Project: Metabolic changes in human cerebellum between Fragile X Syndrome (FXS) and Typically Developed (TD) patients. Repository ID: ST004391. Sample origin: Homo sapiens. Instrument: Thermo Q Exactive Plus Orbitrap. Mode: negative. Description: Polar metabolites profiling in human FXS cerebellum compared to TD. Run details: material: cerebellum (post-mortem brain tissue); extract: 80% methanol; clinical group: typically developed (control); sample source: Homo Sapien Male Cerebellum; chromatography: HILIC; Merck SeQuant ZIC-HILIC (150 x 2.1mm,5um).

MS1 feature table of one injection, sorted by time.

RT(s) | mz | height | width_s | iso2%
254 | 207.077 | 3.2e4 | 13 | -
256 | 315.050 | 5.1e4 | 17 | -
257 | 131.035 | 2.2e5 | 6 | -
257 | 150.066 | 1.4e5 | 19 | -
257 | 138.066 | 9.7e4 | 6 | -
257 | 93.008 | 6.6e4 | 6 | -
257 | 225.089 | 6.5e4 | 3 | -
257 | 239.101 | 5.1e4 | 21 | -
257 | 212.094 | 5.0e4 | 6 | -
257 | 183.067 | 4.8e4 | 6 | -
257 | 123.019 | 4.5e4 | 6 | -
257 | 150.030 | 4.2e4 | 12 | -
257 | 135.030 | 4.1e4 | 9 | -
257 | 107.037 | 3.0e4 | 7 | -
257 | 108.038 | 3.0e4 | 6 | -
257 | 224.094 | 2.8e4 | 4 | -
257 | 302.097 | 4.7e4 | 22 | -
257 | 272.125 | 4.3e4 | 20 | -
258 | 267.146 | 2.1e5 | 30 | -
258 | 280.115 | 9.5e4 | 13 | -
258 | 255.099 | 7.2e4 | 13 | -
258 | 85.998 | 3.9e4 | 23 | -
258 | 213.149 | 3.4e4 | 69 | -
259 | 367.072 | 4.8e4 | 22 | -
260 | 288.959 | 1.4e5 | 16 | -
260 | 201.088 | 1.1e5 | 19 | -
260 | 359.074 | 5.6e4 | 20 | -
260 | 312.051 | 3.0e4 | 12 | -
260 | 288.157 | 3.0e4 | 31 | -
261 | 84.008 | 1.8e5 | 10 | -
261 | 718.028 | 1.1e5 | 28 | -
261 | 104.016 | 4.1e4 | 9 | -
261 | 144.974 | 3.5e4 | 22 | -
261 | 72.008 | 3.4e4 | 67 | -
261 | 151.984 | 3.1e4 | 9 | -
261 | 133.059 | 2.9e4 | 15 | -
262 | 260.104 | 8.7e4 | 12 | -
262 | 249.091 | 6.8e4 | 23 | -
263 | 155.045 | 1.4e5 | 15 | -
263 | 100.932 | 1.3e5 | 12 | -
